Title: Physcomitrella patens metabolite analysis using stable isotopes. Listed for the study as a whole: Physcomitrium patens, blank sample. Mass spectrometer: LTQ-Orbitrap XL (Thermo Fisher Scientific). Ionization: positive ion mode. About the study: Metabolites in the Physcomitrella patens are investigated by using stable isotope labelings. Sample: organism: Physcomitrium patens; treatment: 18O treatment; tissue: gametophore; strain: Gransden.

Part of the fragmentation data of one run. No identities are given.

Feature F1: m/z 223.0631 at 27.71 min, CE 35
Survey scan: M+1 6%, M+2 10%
207.072 ... 100.00 / 208.087 ... 19.81 / 209.058 ... 9.36

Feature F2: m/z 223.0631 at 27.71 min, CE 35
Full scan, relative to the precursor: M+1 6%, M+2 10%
182.975 ... 8.75 / 207.093 ... 7.17 / 208.081 ... 100.00 / 210.076 ... 9.62

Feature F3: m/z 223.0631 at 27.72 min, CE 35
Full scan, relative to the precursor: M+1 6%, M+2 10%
207.194 ... 3.93 / 209.062 ... 100.00 / 211.074 ... 8.77

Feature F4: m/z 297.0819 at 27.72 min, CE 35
251.185 ... 3.16 / 279.228 ... 8.00 / 281.070 ... 100.00

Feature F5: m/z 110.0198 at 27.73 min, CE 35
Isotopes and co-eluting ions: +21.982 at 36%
89.671 ... 100.00 / 98.489 ... 19.25

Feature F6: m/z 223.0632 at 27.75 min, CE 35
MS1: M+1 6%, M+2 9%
207.107 ... 100.00 / 208.095 ... 19.54 / 209.065 ... 9.75

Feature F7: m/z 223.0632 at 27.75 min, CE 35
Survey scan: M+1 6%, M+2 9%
182.972 ... 9.53 / 207.244 ... 8.95 / 208.107 ... 100.00 / 210.028 ... 9.62

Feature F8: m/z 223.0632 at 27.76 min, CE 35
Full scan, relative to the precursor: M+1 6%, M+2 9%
184.017 ... 3.21 / 207.158 ... 3.66 / 208.228 ... 3.27 / 209.105 ... 100.00 / 211.032 ... 9.29

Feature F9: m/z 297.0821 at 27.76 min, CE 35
279.205 ... 10.21 / 281.048 ... 100.00

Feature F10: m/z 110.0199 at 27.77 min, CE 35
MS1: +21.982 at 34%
68.946 ... 78.65 / 104.896 ... 100.00 / 108.147 ... 57.60

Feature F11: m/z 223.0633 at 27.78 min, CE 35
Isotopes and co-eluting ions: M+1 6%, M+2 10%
207.054 ... 100.00 / 208.062 ... 20.07 / 209.102 ... 9.58

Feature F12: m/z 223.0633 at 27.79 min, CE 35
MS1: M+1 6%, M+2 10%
182.941 ... 10.07 / 207.185 ... 7.86 / 208.099 ... 100.00 / 210.014 ... 8.86

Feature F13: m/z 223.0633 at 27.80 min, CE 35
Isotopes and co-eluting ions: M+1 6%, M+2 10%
184.053 ... 3.24 / 209.035 ... 100.00 / 211.027 ... 8.04

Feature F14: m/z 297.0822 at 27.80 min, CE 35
279.250 ... 5.40 / 281.077 ... 100.00

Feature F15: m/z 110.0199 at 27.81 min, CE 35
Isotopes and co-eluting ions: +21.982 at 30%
69.040 ... 37.44 / 81.970 ... 72.70 / 92.106 ... 44.30 / 92.948 ... 17.66 / 104.925 ... 45.74 / 108.073 ... 100.00

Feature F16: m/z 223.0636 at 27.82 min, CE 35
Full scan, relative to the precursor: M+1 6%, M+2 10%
207.124 ... 100.00 / 208.092 ... 17.72 / 209.024 ... 10.97

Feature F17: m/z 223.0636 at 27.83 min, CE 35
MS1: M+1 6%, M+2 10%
183.065 ... 11.16 / 207.100 ... 7.49 / 208.061 ... 100.00 / 210.065 ... 9.39

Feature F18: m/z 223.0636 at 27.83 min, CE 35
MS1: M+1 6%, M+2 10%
184.092 ... 3.75 / 209.058 ... 100.00 / 211.062 ... 11.04

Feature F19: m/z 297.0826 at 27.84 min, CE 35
279.244 ... 6.58 / 281.083 ... 100.00

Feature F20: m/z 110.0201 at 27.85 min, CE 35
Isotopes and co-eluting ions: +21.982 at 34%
67.039 ... 37.19 / 69.035 ... 75.71 / 83.023 ... 100.00 / 108.122 ... 43.82

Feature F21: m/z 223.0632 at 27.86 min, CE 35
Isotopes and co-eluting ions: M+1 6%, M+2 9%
207.073 ... 100.00 / 208.147 ... 20.56 / 209.066 ... 9.77

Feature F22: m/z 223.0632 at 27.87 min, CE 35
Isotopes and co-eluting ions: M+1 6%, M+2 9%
183.065 ... 11.68 / 207.258 ... 10.24 / 208.090 ... 100.00 / 210.103 ... 10.28

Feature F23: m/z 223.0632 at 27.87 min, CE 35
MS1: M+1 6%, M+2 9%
184.040 ... 3.49 / 209.053 ... 100.00 / 210.953 ... 10.61

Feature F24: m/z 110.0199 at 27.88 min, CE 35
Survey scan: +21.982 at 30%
83.097 ... 97.34 / 104.917 ... 43.86 / 106.938 ... 100.00 / 108.006 ... 99.94

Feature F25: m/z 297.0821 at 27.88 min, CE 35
279.124 ... 5.27 / 281.174 ... 100.00

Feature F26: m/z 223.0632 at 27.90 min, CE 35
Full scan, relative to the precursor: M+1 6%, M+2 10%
207.045 ... 100.00 / 208.076 ... 21.03 / 209.130 ... 9.75

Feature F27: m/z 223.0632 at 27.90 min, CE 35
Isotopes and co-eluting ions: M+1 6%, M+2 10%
182.990 ... 9.99 / 207.167 ... 6.98 / 208.113 ... 100.00 / 210.111 ... 8.76

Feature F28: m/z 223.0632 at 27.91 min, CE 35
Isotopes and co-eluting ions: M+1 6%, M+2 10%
209.041 ... 100.00 / 211.081 ... 8.88

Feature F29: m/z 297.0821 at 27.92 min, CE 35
279.225 ... 4.82 / 281.049 ... 100.00

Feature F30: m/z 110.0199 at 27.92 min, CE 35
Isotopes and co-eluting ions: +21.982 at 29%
69.004 ... 5.37 / 95.993 ... 100.00 / 105.011 ... 31.20

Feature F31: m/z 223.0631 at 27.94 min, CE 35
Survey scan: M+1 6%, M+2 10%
207.124 ... 100.00 / 208.146 ... 19.21 / 209.058 ... 9.89

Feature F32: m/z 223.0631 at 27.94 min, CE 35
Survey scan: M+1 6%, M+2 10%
183.065 ... 10.58 / 207.220 ... 9.15 / 208.097 ... 100.00 / 210.132 ... 10.25

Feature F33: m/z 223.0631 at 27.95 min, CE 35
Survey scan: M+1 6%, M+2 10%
183.946 ... 3.44 / 209.066 ... 100.00 / 211.058 ... 9.71

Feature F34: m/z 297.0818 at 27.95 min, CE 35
279.168 ... 4.64 / 281.131 ... 100.00

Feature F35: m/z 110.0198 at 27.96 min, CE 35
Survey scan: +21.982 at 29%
89.622 ... 100.00 / 98.405 ... 21.29

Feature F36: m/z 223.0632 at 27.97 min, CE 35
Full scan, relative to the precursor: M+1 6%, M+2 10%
207.074 ... 100.00 / 208.139 ... 20.03 / 209.067 ... 8.98

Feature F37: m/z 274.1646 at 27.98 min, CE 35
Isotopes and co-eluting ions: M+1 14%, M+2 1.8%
127.045 ... 7.40 / 130.127 ... 32.10 / 148.071 ... 100.00 / 196.219 ... 5.13 / 256.114 ... 11.36

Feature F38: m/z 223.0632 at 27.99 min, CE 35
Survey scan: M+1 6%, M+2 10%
183.000 ... 8.77 / 207.233 ... 9.81 / 208.102 ... 100.00 / 210.043 ... 9.33

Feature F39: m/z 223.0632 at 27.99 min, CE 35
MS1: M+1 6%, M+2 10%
209.038 ... 100.00 / 211.146 ... 9.20

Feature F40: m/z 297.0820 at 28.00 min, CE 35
279.171 ... 3.71 / 281.152 ... 100.00

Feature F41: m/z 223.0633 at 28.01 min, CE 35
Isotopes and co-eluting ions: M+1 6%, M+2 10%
207.112 ... 100.00 / 208.078 ... 17.44 / 209.036 ... 10.78

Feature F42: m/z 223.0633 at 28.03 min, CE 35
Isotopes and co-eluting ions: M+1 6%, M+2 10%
182.951 ... 9.50 / 208.000 ... 100.00 / 210.002 ... 9.58

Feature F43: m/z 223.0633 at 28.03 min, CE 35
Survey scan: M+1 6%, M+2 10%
209.070 ... 100.00 / 211.142 ... 8.44

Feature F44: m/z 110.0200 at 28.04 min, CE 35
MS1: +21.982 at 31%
82.057 ... 60.46 / 103.946 ... 100.00 / 108.110 ... 51.04

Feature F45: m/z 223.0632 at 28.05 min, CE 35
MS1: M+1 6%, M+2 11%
207.097 ... 100.00 / 208.134 ... 18.79 / 209.092 ... 9.52

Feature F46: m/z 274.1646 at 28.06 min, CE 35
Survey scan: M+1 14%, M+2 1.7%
126.987 ... 8.31 / 130.050 ... 29.37 / 148.033 ... 100.00 / 255.992 ... 11.88

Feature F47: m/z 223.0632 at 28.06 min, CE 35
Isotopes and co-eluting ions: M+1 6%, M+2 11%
209.029 ... 100.00 / 211.019 ... 9.05

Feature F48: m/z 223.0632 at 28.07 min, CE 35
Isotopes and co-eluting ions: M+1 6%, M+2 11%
183.042 ... 10.50 / 208.107 ... 100.00 / 210.062 ... 10.69

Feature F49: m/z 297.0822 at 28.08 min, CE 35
279.270 ... 4.39 / 281.077 ... 100.00

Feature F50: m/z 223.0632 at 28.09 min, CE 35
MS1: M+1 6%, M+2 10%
207.126 ... 100.00 / 208.095 ... 18.04 / 209.002 ... 9.84

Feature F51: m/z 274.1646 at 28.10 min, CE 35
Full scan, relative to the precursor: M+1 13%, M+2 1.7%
126.858 ... 10.61 / 130.124 ... 33.20 / 148.082 ... 100.00 / 256.022 ... 12.45

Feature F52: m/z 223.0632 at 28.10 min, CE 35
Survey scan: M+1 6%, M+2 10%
182.991 ... 9.05 / 208.043 ... 100.00 / 210.096 ... 8.20

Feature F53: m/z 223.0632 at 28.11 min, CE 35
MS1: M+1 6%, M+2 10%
209.069 ... 100.00 / 210.978 ... 10.16

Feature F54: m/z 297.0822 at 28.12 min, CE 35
279.249 ... 4.14 / 281.034 ... 100.00

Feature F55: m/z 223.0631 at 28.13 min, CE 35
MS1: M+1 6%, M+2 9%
207.133 ... 100.00 / 208.075 ... 15.01 / 209.088 ... 8.21

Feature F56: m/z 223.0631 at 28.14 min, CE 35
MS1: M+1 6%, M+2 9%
182.957 ... 9.75 / 207.196 ... 8.14 / 208.087 ... 100.00 / 210.088 ... 9.36

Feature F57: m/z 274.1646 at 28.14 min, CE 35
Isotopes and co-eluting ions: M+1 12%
84.066 ... 3.80 / 127.013 ... 7.50 / 130.127 ... 30.47 / 148.061 ... 100.00 / 255.976 ... 13.55 / 257.165 ... 4.30

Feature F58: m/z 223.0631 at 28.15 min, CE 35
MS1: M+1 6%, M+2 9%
184.118 ... 3.03 / 209.074 ... 100.00 / 210.983 ... 10.55

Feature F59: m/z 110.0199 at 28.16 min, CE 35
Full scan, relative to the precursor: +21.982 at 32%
66.015 ... 53.38 / 69.086 ... 57.23 / 91.882 ... 73.81 / 102.974 ... 74.08 / 105.055 ... 77.90 / 108.105 ... 100.00

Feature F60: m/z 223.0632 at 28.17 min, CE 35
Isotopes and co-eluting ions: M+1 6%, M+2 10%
207.083 ... 100.00 / 208.055 ... 19.34 / 209.092 ... 10.86
